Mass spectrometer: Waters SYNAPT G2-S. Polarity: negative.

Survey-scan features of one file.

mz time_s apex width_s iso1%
243.8793 452 5.6e2 4 -
326.9048 452 4.6e2 1 -
345.2025 452 3.7e2 3 -
534.8401 452 3.2e2 14 -
781.8367 452 3.1e2 8 -
1033.5002 452 2.6e2 3 -
1053.9777 452 2.6e2 6 69
370.1311 452 2.6e2 4 -
921.9865 452 2.2e2 2 -
1044.4911 452 2.9e2 2 -
307.0768 452 2.9e2 2 -
274.1643 452 2.8e2 3 -
256.0510 452 2.4e2 6 -
514.8900 452 2.3e2 5 -
289.8848 452 3.3e2 14 -
376.0589 452 3.1e2 5 -
201.0889 452 2.8e2 3 -
1041.4775 452 2.3e2 3 -
716.3582 452 2.2e2 3 -
239.0893 453 4.8e2 5 -
658.3381 453 4.4e2 3 -
642.3798 453 4.4e2 3 -
272.0228 453 4.2e2 5 -
228.0324 453 3.6e2 5 -
588.8954 453 2.4e2 3 -
159.8943 453 2.4e2 4 -
599.3209 453 2.4e2 5 -
704.3799 453 5.7e2 3 -
530.2653 453 5.6e2 5 -
269.1003 453 4.7e2 5 -
165.0557 453 4.4e2 9 -
302.0553 453 4.0e2 10 -
272.8817 453 3.4e2 4 -
332.1098 453 2.6e2 4 -
248.9076 453 2.2e2 5 -
444.0459 453 2.1e2 3 -
1044.0464 453 5.4e2 4 77
495.6022 453 4.8e2 2 -
231.0771 453 4.3e2 3 -
816.4426 453 3.7e2 6 -
1055.5356 453 3.2e2 2 -
537.2176 453 3.1e2 6 -
379.2104 453 2.8e2 4 -
253.0578 453 2.8e2 5 -
778.3686 453 6.2e2 4 -
452.9217 453 4.3e2 11 -
1043.4899 453 2.4e2 1 -
175.9594 453 2.3e2 4 -
171.1026 453 1.8e2 3 -
397.0766 454 7.0e2 3 -
1062.5180 454 6.3e2 3 70
367.1830 454 5.6e2 5 -
173.1010 454 5.0e2 7 -
184.0975 454 4.6e2 7 -
874.1130 454 3.4e2 10 -
255.2328 454 2.2e2 7 -
897.0949 454 2.0e2 3 -
395.2069 454 2.0e2 5 -
582.3192 454 1.6e2 2 -
1003.5508 454 5.1e2 3 -
1091.4419 454 4.0e2 4 -
281.1391 454 2.2e2 4 -
192.9289 456 2.2e2 9 -
897.4509 456 4.3e2 4 -
386.2260 456 3.0e2 3 -
986.9167 457 5.5e2 2 -
626.3591 457 3.1e2 4 -
431.1938 457 3.9e2 1 -
134.8651 457 2.7e2 2 -
936.4120 457 2.5e2 2 -
610.7172 457 2.3e2 2 -
1176.4748 457 6.2e2 3 89
807.1208 457 5.4e2 4 -
513.0695 457 3.1e2 15 -
949.4551 457 2.3e2 5 74
274.0626 457 6.6e2 6 -
310.9299 457 6.4e2 17 -
542.2898 457 4.1e2 2 -
328.9021 457 3.6e2 6 -
776.8966 457 3.5e2 3 95
896.1020 457 3.1e2 5 -
322.9121 457 2.8e2 6 -
355.1379 457 2.6e2 4 -
296.6153 457 2.6e2 2 -
882.4117 457 2.3e2 3 -
330.8788 458 5.7e2 7 -
618.8387 458 4.7e2 3 -
975.4236 458 4.6e2 4 134
861.4318 458 4.2e2 4 169
543.2768 458 4.0e2 3 53
320.8856 458 3.7e2 25 -
935.4064 458 3.2e2 7 -
448.0018 458 2.5e2 4 -
154.9470 458 1.9e2 4 -
151.9232 458 1.8e2 3 -
466.1743 458 6.1e2 3 -
609.7181 458 5.2e2 3 -
887.9597 458 5.1e2 3 -
196.9210 458 3.1e2 12 -
195.9134 458 2.8e2 8 -
585.2986 458 2.8e2 2 -
964.0832 458 2.3e2 10 -
275.0611 458 2.8e2 4 -
326.9017 459 7.1e2 7 -
935.9063 459 3.5e2 4 -
164.9273 459 3.4e2 17 -
715.3583 459 2.6e2 8 -
517.0806 459 1.6e2 3 -
646.3911 459 4.0e2 4 -
162.8931 459 3.8e2 4 -
610.2202 459 3.4e2 3 -
255.0859 459 3.4e2 4 -
973.9875 459 2.8e2 3 -
396.8896 459 2.5e2 4 -
457.1201 459 2.0e2 6 -
954.9457 459 7.2e2 4 -
892.9900 459 6.8e2 2 77
888.4623 459 4.9e2 3 -
230.0423 459 3.7e2 3 -
600.2267 459 3.6e2 4 -
862.4373 459 3.4e2 4 85
829.3900 459 3.2e2 8 -
786.1397 459 3.2e2 2 -
987.4143 459 3.2e2 4 -
182.9538 459 2.7e2 7 -
769.3694 459 2.6e2 2 -
1064.4750 459 2.4e2 6 -
896.9532 459 2.3e2 4 -
486.2505 459 2.0e2 2 -
206.9708 459 1.7e2 3 -
460.8393 459 1.6e2 4 -
298.1081 460 6.4e2 2 -
1129.5682 460 4.9e2 2 -
397.2214 460 3.6e2 12 -
588.8950 460 3.5e2 4 -
1130.2364 460 2.4e2 3 -
776.4240 460 2.1e2 2 -
634.7485 460 2.0e2 2 -
281.1371 460 2.0e2 3 -
324.8620 460 1.8e2 4 -
340.8344 460 1.7e2 2 -
240.8708 460 1.6e2 4 -
427.2153 460 4.7e2 3 -
636.3688 460 2.2e2 4 -
619.7479 460 6.9e2 1 -
93.0347 460 5.4e2 18 -
357.2018 460 4.0e2 2 -
788.4136 460 3.8e2 4 -
623.2535 460 3.6e2 3 -
662.1545 460 3.1e2 16 -
238.9316 460 2.5e2 5 -
324.9222 460 2.5e2 2 -
795.3988 461 4.5e2 7 -
300.1913 461 2.9e2 3 -
442.2656 461 2.8e2 2 -
792.8319 461 2.2e2 5 -
1082.5066 461 7.2e2 3 48
847.1782 461 4.2e2 5 -
537.2213 461 4.1e2 6 -
145.9301 461 3.6e2 7 -
1020.0387 461 3.6e2 2 -
781.8352 461 3.4e2 10 -
829.8916 461 3.4e2 5 -
445.1818 461 3.3e2 4 -
634.2433 461 2.8e2 4 -
164.0716 461 2.6e2 6 -
358.8732 461 2.5e2 5 -
955.4454 461 2.2e2 2 -
222.0227 462 6.8e2 5 -
426.0195 462 3.5e2 20 -
178.9775 462 3.3e2 20 -
1104.4846 462 3.0e2 3 -
272.8814 462 2.5e2 7 -
355.1360 462 4.6e2 3 -
506.0906 462 3.7e2 5 -
445.2178 462 3.5e2 3 -
443.2273 462 3.1e2 5 -
566.2423 463 3.7e2 6 -
538.1054 463 3.6e2 9 -
296.6159 463 2.9e2 11 -
337.0373 463 5.7e2 9 -
435.2235 463 4.7e2 3 -
773.4260 463 4.5e2 3 -
395.2080 463 3.7e2 4 -
612.3342 463 2.7e2 7 -
308.0721 463 2.6e2 4 -
356.0784 463 2.3e2 5 -
383.2279 463 2.0e2 6 -
401.1707 463 1.8e2 3 -
577.2975 464 4.8e2 5 -
1123.4745 464 3.4e2 6 -
168.9894 464 2.1e2 5 -
172.9583 464 1.5e2 4 -
748.3357 464 3.2e2 4 -
407.9955 464 2.9e2 4 -
151.9229 464 2.7e2 16 -
158.9783 464 2.5e2 5 -
513.0703 464 2.0e2 3 -
458.1103 465 5.0e2 3 -
562.1470 465 3.9e2 4 -
571.3431 465 3.1e2 3 -
491.1220 465 2.7e2 6 -
556.1287 465 2.4e2 2 -
230.9561 465 1.5e2 4 -
516.2030 465 5.1e2 3 -
462.1497 465 4.6e2 3 -
918.9378 465 4.5e2 3 92
345.1427 465 4.3e2 4 -
256.0493 465 3.5e2 6 -
831.3702 465 2.9e2 2 -
195.9127 465 2.8e2 8 -
896.1098 465 1.7e2 3 -
96.9689 465 1.5e2 10 -
435.1402 466 7.4e2 5 -
599.2793 466 6.4e2 5 52
782.3379 466 4.2e2 3 -
908.4451 466 4.2e2 5 -
409.2193 466 3.7e2 3 -
926.4876 466 2.0e2 5 -
782.8390 466 1.9e2 2 -
761.3748 466 1.5e2 3 -
379.2106 466 4.7e2 4 -
608.1507 466 4.4e2 3 -
874.1152 466 3.3e2 10 -
362.1212 466 2.0e2 2 -
167.9163 466 1.9e2 5 -
314.1212 466 5.7e2 6 -
521.7360 466 5.2e2 2 -
425.2158 466 4.3e2 3 -
457.1196 466 3.7e2 3 -
832.3749 466 1.7e2 3 -
407.0942 467 7.4e2 5 -
969.4223 467 3.7e2 3 168
829.8975 467 2.8e2 5 -
604.2688 468 5.4e2 5 -
813.3845 468 4.5e2 4 42
154.9476 468 2.4e2 7 -
582.2826 468 4.2e2 5 -
410.1564 468 1.9e2 6 -
274.0612 469 5.3e2 11 -
484.2862 469 4.7e2 4 -
365.1954 469 4.4e2 5 -
646.3506 469 3.3e2 4 -
132.8677 469 3.2e2 10 -
1065.4668 470 3.1e2 7 -
948.9300 470 2.0e2 5 -
357.2135 471 5.9e2 3 -
1043.4777 471 4.8e2 5 50
212.1290 471 4.1e2 3 -
336.1201 471 2.6e2 4 -
196.9205 471 2.5e2 11 -
238.9298 471 2.3e2 8 -
292.9849 471 1.9e2 9 -
134.9880 471 1.6e2 4 -
521.2344 471 5.8e2 10 -
867.8625 471 3.7e2 3 -
1061.9366 471 3.6e2 5 -
922.4222 471 2.9e2 3 -
358.8739 471 2.7e2 6 -
534.8386 471 1.6e2 8 -
857.9208 472 2.2e2 6 -
499.2880 472 2.0e2 4 -
368.8899 472 2.0e2 3 -
829.1120 472 1.9e2 4 -
655.2702 472 5.2e2 3 -
322.9125 472 3.0e2 9 -
136.8625 472 2.4e2 5 -
506.0905 472 2.2e2 6 -
857.8750 473 3.0e2 4 -
314.1211 473 6.0e2 5 -
297.0966 473 5.2e2 6 -
337.0359 473 3.2e2 6 -
256.0277 473 2.9e2 2 -
340.2230 473 2.4e2 4 -
159.8933 473 2.1e2 5 -
156.8951 473 1.6e2 3 -
308.0712 474 5.9e2 5 -
669.7617 474 5.5e2 3 -
1061.4316 474 4.0e2 2 -
789.3580 474 3.5e2 3 -
362.1238 474 3.1e2 2 -
247.1185 474 2.3e2 5 -
1060.9356 474 1.8e2 4 -
332.1119 474 6.7e2 6 -
241.0883 474 6.6e2 6 -
228.0322 474 6.1e2 6 -
427.2058 474 4.9e2 2 -
370.0420 474 4.6e2 5 -
580.0209 474 3.6e2 6 -
798.3657 474 3.5e2 2 -
781.8399 474 2.9e2 3 -
130.0869 474 2.9e2 5 -
475.9810 474 2.9e2 4 -
797.8612 474 1.8e2 3 -
230.0561 474 7.2e2 5 -
376.0574 474 6.3e2 4 -
407.9961 474 4.7e2 8 -
449.2135 474 4.4e2 11 -
512.0355 474 3.7e2 5 -
556.3062 474 3.0e2 7 -
864.4348 474 2.3e2 3 -
316.1020 474 2.1e2 2 -
669.7663 475 4.8e2 2 -
292.0566 475 3.5e2 4 -
205.0691 475 2.5e2 8 -
362.1188 475 2.5e2 3 -
874.1108 475 2.2e2 4 -
631.3285 475 5.5e2 2 -
158.1186 475 5.5e2 4 -
984.3769 475 4.3e2 4 -
338.0819 475 3.4e2 4 -
257.0753 475 3.3e2 4 -
585.3579 475 3.3e2 2 -
154.9471 475 3.3e2 4 -
145.9309 475 3.1e2 9 -
289.8850 475 2.8e2 9 -
795.3959 475 1.5e2 3 -
444.0455 476 6.9e2 6 -
856.8705 476 6.5e2 3 86
846.8819 476 6.3e2 4 -
128.1079 476 5.2e2 6 -
275.0584 476 3.4e2 10 -
1004.3985 476 2.8e2 4 102
997.4869 476 2.1e2 6 -
980.5015 476 2.1e2 6 -
255.2326 476 2.0e2 9 -
813.2975 476 1.9e2 4 -
256.0500 476 4.2e2 4 -
426.0190 476 2.9e2 6 -
438.0275 476 2.3e2 6 -
713.1654 476 2.1e2 11 -
418.2068 477 6.6e2 7 -
357.1195 477 5.9e2 3 -
474.1798 477 5.5e2 5 -
382.2281 477 5.3e2 6 -
562.3351 477 3.0e2 4 -
867.8612 477 2.9e2 6 -
376.0611 477 5.8e2 3 -
401.1686 477 4.1e2 9 -
954.3671 478 6.6e2 6 -
248.0047 478 3.9e2 2 -
449.2361 478 3.8e2 4 -
877.4233 478 3.4e2 5 -
911.4527 478 2.0e2 3 114
961.4222 478 1.8e2 3 -
787.4004 478 6.8e2 2 -
786.3964 478 6.6e2 4 -
346.0544 478 3.4e2 5 -
896.0985 478 3.3e2 9 -
900.3851 478 2.7e2 5 -
854.8844 478 2.6e2 6 -
396.8865 478 2.1e2 5 -
449.2410 478 1.7e2 5 -
318.0952 479 5.5e2 4 -
513.0696 479 4.4e2 4 -
495.6024 479 3.8e2 3 -
959.0236 479 3.3e2 3 -
847.4048 479 2.0e2 5 -
923.4410 479 1.4e2 4 -
331.0384 479 4.9e2 3 -
1074.0391 479 3.7e2 3 160
856.8797 479 3.6e2 2 -
296.6138 479 3.3e2 4 -
167.9177 479 3.3e2 4 -
747.3312 479 2.8e2 3 -
735.2347 479 2.7e2 3 -
556.3079 480 2.8e2 10 -
304.9152 480 2.4e2 2 -
330.8787 480 6.1e2 4 -
423.1258 480 5.6e2 3 -
955.3705 480 3.9e2 4 -
322.9123 480 3.8e2 3 -
290.9476 480 2.7e2 3 -
1085.0238 480 2.4e2 3 177
273.0058 480 1.8e2 2 -
111.0814 480 6.1e2 3 -
333.0275 480 6.0e2 3 -
414.2352 480 4.8e2 6 -
1043.1516 480 4.5e2 2 -
250.1083 480 4.3e2 5 -
1074.0281 480 3.3e2 4 -
99.9254 480 2.4e2 11 -
226.0477 480 2.3e2 3 -
951.4214 480 2.3e2 1 -
356.1413 481 3.9e2 3 -
868.3623 481 2.5e2 6 -
626.3517 481 2.1e2 1 -
445.1826 481 6.9e2 3 -
538.2817 481 3.4e2 3 -
951.4089 481 3.2e2 2 -
195.9127 481 2.6e2 2 -
1077.5611 481 7.2e2 2 -
1050.1438 481 6.4e2 2 -
1034.4678 481 5.5e2 2 -
196.9210 481 3.2e2 15 -
855.2579 481 3.1e2 2 -
1063.8011 481 2.6e2 2 144
272.8812 481 2.6e2 3 -
257.0349 481 2.3e2 5 -
1053.1321 481 1.7e2 2 -
